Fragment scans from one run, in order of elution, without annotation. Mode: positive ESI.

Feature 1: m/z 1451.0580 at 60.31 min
strong (>30%): 607.736 606.808 747.813 746.663 748.751 605.722 971.022
medium (5-30%): 971.840 704.643 702.648 1433.587 564.795 703.797 562.464 705.701 364.206 672.504 340.376 970.152 997.230 721.861 1310.562 749.893 1086.010
weak (<5%): 1391.046 1130.037

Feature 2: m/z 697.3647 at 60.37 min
strong (>30%): 323.359 680.361
medium (5-30%): 340.093 305.362 678.917
weak (<5%): 324.274 681.267

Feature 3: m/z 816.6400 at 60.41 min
strong (>30%): 184.012 631.647
medium (5-30%): 185.001 186.072
weak (<5%): 798.852 654.756 757.693 551.604 506.419

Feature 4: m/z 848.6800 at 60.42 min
strong (>30%): 184.017 789.691 830.787 790.826
medium (5-30%): 663.736 665.641 184.971 262.122 707.867 831.718 510.612 802.891 606.683 605.714 246.100 662.628 589.700 818.792 747.032
weak (<5%): 766.623 833.481 492.770 484.367 816.844 771.948 569.963 609.292 685.932

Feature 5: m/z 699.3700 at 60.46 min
strong (>30%): 682.462 323.360 325.358
medium (5-30%): 681.805 305.280 342.074 340.124 568.792 341.041
weak (<5%): 680.411 138.137 631.607 427.460 593.444 683.452 634.945 282.077

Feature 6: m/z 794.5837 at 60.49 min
strong (>30%): 184.073 264.269 164.008 653.548
medium (5-30%): 631.567 735.530 120.966 146.982 589.556 751.526 252.269 611.541 250.253
weak (<5%): 614.588 670.610 97.101 282.278 616.601 441.238 125.000 185.077 95.085 186.078 469.272 109.101 265.255 602.590 121.101

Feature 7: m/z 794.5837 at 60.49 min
strong (>30%): 735.633 614.682 751.620 653.668
medium (5-30%): 632.701 184.037 616.788
weak (<5%): 670.743 602.758 631.676 671.723 776.697 611.752 589.733 736.710

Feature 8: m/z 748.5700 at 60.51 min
strong (>30%): 607.687
medium (5-30%): 184.084 606.696 605.698
weak (<5%): 185.054 608.535

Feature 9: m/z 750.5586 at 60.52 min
strong (>30%): 609.668 707.621 608.706 607.702
medium (5-30%): 390.368 184.125 185.066 626.707 606.746 663.622 732.730
weak (<5%): 412.394 610.545 627.822 186.114 459.336 361.368 387.450 164.088 705.815 386.384 605.749 364.393 709.544 388.343 694.808

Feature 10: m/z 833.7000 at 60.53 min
strong (>30%): 184.040
medium (5-30%): 185.014 774.777 815.781 185.997
weak (<5%): 648.717 650.768 746.469 692.759 775.740 671.818 356.159

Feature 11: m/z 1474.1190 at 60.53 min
strong (>30%): 605.602 746.551 728.648
medium (5-30%): 994.983 631.768 390.403 772.843 968.944
weak (<5%): 364.285 339.346 727.868 996.953 606.507 587.699 365.375 702.809 772.226 747.218 337.279 710.638 1333.275 729.579 629.955 313.315

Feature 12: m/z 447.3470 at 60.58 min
strong (>30%): 289.103 141.110
medium (5-30%): 307.197 85.098 99.109 431.225
weak (<5%): 429.507 148.994 286.855 430.277 167.071 289.999

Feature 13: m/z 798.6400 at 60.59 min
strong (>30%): 184.019 657.710
medium (5-30%): 739.606
weak (<5%): 656.936 185.014 615.717 508.496 655.783 780.895 738.749 629.679 186.073

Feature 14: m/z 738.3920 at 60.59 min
strong (>30%): 695.655 663.564
medium (5-30%): 390.401 558.744 720.798 400.386 615.809
weak (<5%): 665.651 613.716 575.909 679.702 597.772 294.350 184.099 560.620 664.651 364.326 694.699 607.500 576.835 696.590 437.360 414.390 729.725 428.277 583.811 441.494 721.627

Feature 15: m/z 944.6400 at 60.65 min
strong (>30%): 356.105 357.108
medium (5-30%): 258.128 358.111 259.131
weak (<5%): 260.135 232.112 276.139 277.142 233.115 124.999

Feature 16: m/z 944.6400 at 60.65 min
strong (>30%): 356.118 357.099
medium (5-30%): 358.111 258.130 259.106
weak (<5%): 678.540 677.507 260.109 620.640 602.718 813.851 276.259

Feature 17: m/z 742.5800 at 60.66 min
strong (>30%): 390.312 404.313 724.677
medium (5-30%): 353.339 339.333 601.638 378.326 683.598
weak (<5%): 376.298 365.412 405.000 391.165 418.376 184.027 587.585 364.315 292.332 379.329 476.393

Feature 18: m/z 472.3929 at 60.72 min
strong (>30%): 472.492 471.537

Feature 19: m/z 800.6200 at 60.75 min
strong (>30%): 184.006
medium (5-30%): 659.704 782.858 185.046
weak (<5%): 741.719 658.774

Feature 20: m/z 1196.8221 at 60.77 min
strong (>30%): 710.711 872.915 733.786 1179.139 1035.105 594.347 843.708 812.891
medium (5-30%): 1121.052 556.387 787.555 593.302 915.954 1012.879 729.432 786.604 874.102 584.456 730.502 444.956 810.789 959.034 635.636 568.480 677.591 955.956 676.534 912.815

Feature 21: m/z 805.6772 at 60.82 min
strong (>30%): 184.050
medium (5-30%): 787.859 747.692 184.892 620.699
weak (<5%): 606.719 746.698 664.730 186.015 788.550 762.766 745.628 622.907

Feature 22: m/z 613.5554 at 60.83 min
strong (>30%): 595.656 279.242
medium (5-30%): 557.509 594.655 357.131 358.106 356.088 305.380 596.562 577.726 355.100
weak (<5%): 359.088 501.526 315.338 277.271 539.609 299.375 231.274 284.255 580.238 521.661 333.341 265.311 221.134 468.668 482.854 373.263 273.340

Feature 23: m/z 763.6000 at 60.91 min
strong (>30%): 184.026
medium (5-30%): 184.995
weak (<5%): 664.636 186.060 622.780 639.703 745.798 578.673 525.468 524.421

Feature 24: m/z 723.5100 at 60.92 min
strong (>30%): 184.073 373.044 371.046
medium (5-30%): 185.077 372.050 186.078 146.982 599.501 391.315 664.462
weak (<5%): 95.085 164.092 179.038 108.043 385.005 680.839 474.030 228.805 528.734 353.071 204.144 364.333 666.149 144.843 170.128 315.024

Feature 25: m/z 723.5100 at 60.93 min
strong (>30%): 371.058 184.023 664.615 373.041 705.620 372.037 599.668 663.564 706.534
medium (5-30%): 184.991 665.647 704.808 186.172 598.653 679.215 625.652 582.706
weak (<5%): 467.395 608.672 414.995 624.783 692.790 626.790 580.470 356.297 607.826 647.465 611.625

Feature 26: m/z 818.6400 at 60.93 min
strong (>30%): 184.074
medium (5-30%): 185.077 186.078 125.000 146.982
weak (<5%): 187.081 818.650 373.241 104.107 98.984 127.004

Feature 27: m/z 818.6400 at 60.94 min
strong (>30%): 633.688 759.618
medium (5-30%): 184.005 775.709 185.044 800.879 186.068 632.720
weak (<5%): 677.767 631.752 187.171 635.082 760.788 801.862 635.785 695.697 720.888

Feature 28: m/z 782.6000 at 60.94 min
strong (>30%): 184.073 599.501 146.982 392.324 723.492
medium (5-30%): 393.328 391.320 577.518
weak (<5%): 390.276 95.085 264.267 185.077 292.302 764.604 768.724 252.040 461.066 410.685 407.013 183.863 157.876 416.196 762.954 138.845 388.058 360.335 278.335

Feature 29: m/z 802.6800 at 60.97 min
strong (>30%): 759.692 640.756 184.033
medium (5-30%): 661.715 412.342 784.804 679.679 184.990 639.700
weak (<5%): 617.731 743.738 511.384 186.086 659.728 744.642 641.779 622.720 760.760 742.885 493.372 781.186 662.870

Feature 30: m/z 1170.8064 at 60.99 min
strong (>30%): 1153.098 1008.912 684.868 568.483 683.851
medium (5-30%): 1009.969 846.866 562.409 1110.892 610.378 532.554 560.424 584.513 990.916 1082.052 888.094 985.382 566.485 408.400 1154.158 538.538 666.847 590.916 594.405 548.563 472.283 648.843 1135.048

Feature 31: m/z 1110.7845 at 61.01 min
strong (>30%): 482.273 498.380 506.269 508.135 603.763 626.863 478.389
medium (5-30%): 948.708 1053.103 507.436 1076.956 1093.008 1093.969 1022.695 530.448 550.737 520.469 1011.302 1030.951 909.363 383.242 1049.954 620.350 380.094 829.058 671.621 374.230 624.772

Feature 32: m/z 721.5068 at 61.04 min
strong (>30%): 184.082 371.112
medium (5-30%): 580.724 185.032 579.749
weak (<5%): 597.679 704.061 372.014 686.859 575.647 665.549 493.908 606.761 663.725 540.617 377.931 482.352 704.951 567.680

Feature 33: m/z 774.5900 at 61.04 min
strong (>30%): 633.697 184.051
medium (5-30%): 632.794 631.685 185.050
weak (<5%): 634.471 756.814

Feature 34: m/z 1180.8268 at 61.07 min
strong (>30%): 694.803 1019.121 1163.263
medium (5-30%): 577.171 692.780 802.813 856.929 1134.382 1120.125 1068.134 813.267 441.311 543.333 1083.209 578.457 960.187 1122.798 1174.875 1121.479 1008.894 1164.057 628.459 592.474 383.429 816.659 552.274 1001.073 939.112

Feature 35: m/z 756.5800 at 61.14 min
strong (>30%): 392.324 393.327 184.073 391.320 615.572
medium (5-30%): 364.287 365.269 366.306 367.312 363.290 95.086
weak (<5%): 266.285 109.101 267.289 738.568 121.101 135.117 573.491 99.117 360.330 97.102 93.070 631.553 579.803 154.000 146.983 393.241 634.301

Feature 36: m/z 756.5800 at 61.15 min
strong (>30%): 615.669 365.327 364.313 392.357 366.290 393.346
medium (5-30%): 738.702 391.339 394.319 390.309
weak (<5%): 367.352 266.323 697.605 737.789 267.278 363.447 483.559 184.012

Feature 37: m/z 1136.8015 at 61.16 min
strong (>30%): 650.828
medium (5-30%): 632.788 506.302 513.179 975.158 987.978 265.251 1119.226 576.268 812.992 648.769 541.530 810.944 918.569 532.527 683.978 522.596 384.286 552.178 554.338
weak (<5%): 408.210 1037.920 508.504 533.370 560.416 534.526 799.029 649.653

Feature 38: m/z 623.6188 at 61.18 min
strong (>30%): 565.637 605.663
medium (5-30%): 604.752 300.288 282.301 301.369 567.456 265.217 283.326 341.414
weak (<5%): 606.698 587.681 266.329 586.799 578.918 566.302 615.259 563.940 302.273 417.251 602.482 511.462 591.666

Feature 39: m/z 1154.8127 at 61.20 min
strong (>30%): 992.720 668.733 567.230 1136.962 830.823 568.372 566.296 667.756 666.816
medium (5-30%): 552.345 832.308 1119.880 544.274 794.592 650.868 578.549 1109.160 289.175 526.317 888.877 828.684 1034.838 476.399 550.377 975.230 806.853 1135.945 532.367

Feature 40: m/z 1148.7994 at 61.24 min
strong (>30%): 661.817 661.060 662.837 986.871 643.732 522.507 562.531 544.393 1130.561 631.478 824.952 546.396
medium (5-30%): 490.340 545.355 644.776 645.609 420.364 832.054 1028.974 736.598 518.434 603.760 463.428 622.701 566.349 1131.216 368.146 841.931

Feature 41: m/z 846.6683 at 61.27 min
strong (>30%): 661.795 788.792
medium (5-30%): 660.777 787.839 603.834 684.794
weak (<5%): 612.414 828.762 769.601 659.740 662.542 827.745 634.703 787.093 575.638 734.913 340.824 730.895 667.133 504.831 803.751 562.413 309.358 507.591 352.389 582.648

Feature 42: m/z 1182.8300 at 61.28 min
strong (>30%): 1165.366 580.260 1020.739 696.792 596.316
medium (5-30%): 1052.921 857.792 1079.079 1126.979 637.723 1021.900 1098.078 695.749 498.602 518.366 558.499 802.880 622.358 1106.944 1094.063 574.531 1019.084 582.604 1151.318 685.226 706.451 572.421 1125.250

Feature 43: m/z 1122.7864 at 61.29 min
strong (>30%): 636.778 618.820 494.254 1104.971 798.951 522.518 798.312 960.903 635.844
medium (5-30%): 519.406 827.931 560.314 564.424 426.669 634.982 535.479 850.641 924.128 617.788 542.688 1034.914 617.063 1023.122 537.436 969.247 518.526 945.944 512.378

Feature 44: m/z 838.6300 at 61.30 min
strong (>30%): 779.671 184.029 780.691
medium (5-30%): 778.605 655.673 653.660 791.659
weak (<5%): 654.758 184.901 820.817 751.727 631.756 761.596 795.745 740.748 207.970 522.547 556.540 821.791 781.742 697.785

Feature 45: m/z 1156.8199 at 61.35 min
strong (>30%): 994.969 890.674 1139.149 522.381
medium (5-30%): 668.791 669.907 670.882 832.606 546.557 554.554 1121.149 711.890 995.948 830.866 1037.128 993.985 596.238 570.470 940.262 815.835 1091.087 473.454 552.186 629.889 796.915 458.287 917.849 568.639

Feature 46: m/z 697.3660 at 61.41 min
strong (>30%): 680.119 678.773 323.340
medium (5-30%): 340.080 305.358 660.812
weak (<5%): 311.376 323.996 599.617 566.735 661.890 639.634 680.845 638.553 321.996

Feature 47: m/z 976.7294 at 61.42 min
strong (>30%): 958.898 634.839
medium (5-30%): 796.894 959.922 372.294 370.159 814.928 651.830 814.084 633.898 632.703 652.830
weak (<5%): 918.900 631.799 917.789 356.248 901.110 941.330 562.797 390.279 899.826 853.793 789.113 706.090 357.235 282.318 911.463 606.847

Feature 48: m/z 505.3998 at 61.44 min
strong (>30%): 487.478
medium (5-30%): 364.422 497.002 282.996 445.512 281.167 447.472 417.089 449.342 469.155 337.323 193.163 151.181 355.435 267.236 488.390 430.954 263.233
weak (<5%): 295.260 446.420 403.372 482.191 153.173 211.119 431.679 282.165 223.234 127.092

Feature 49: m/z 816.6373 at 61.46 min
strong (>30%): 184.044 631.718
medium (5-30%): 185.031 186.015
weak (<5%): 799.044 532.451

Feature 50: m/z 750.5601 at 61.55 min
strong (>30%): 707.610
medium (5-30%): 609.680 390.335 732.703 184.161 607.742 361.401 663.649 626.626 364.382 627.698 412.289
weak (<5%): 652.676 608.739 587.701 185.089 625.728 451.499 575.688 733.647 692.651 459.412 186.158 565.739 388.408 691.461 731.446 484.431

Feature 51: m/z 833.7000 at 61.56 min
strong (>30%): 184.026
medium (5-30%): 185.020 774.708 815.799 671.755 186.003 648.828
weak (<5%): 355.079 700.810 670.852 775.797 356.075 692.886 650.680 816.808 773.787 504.335 647.813

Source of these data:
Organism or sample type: Homo sapiens
Mass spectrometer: LTQ Orbitrap Velos
Method: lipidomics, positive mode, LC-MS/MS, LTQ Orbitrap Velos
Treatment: icMERS-CoV infection
Time: 12 h
Material: primary human airway epithelial cells
Extract: MPLEx chloroform/methanol, lipid phase
Data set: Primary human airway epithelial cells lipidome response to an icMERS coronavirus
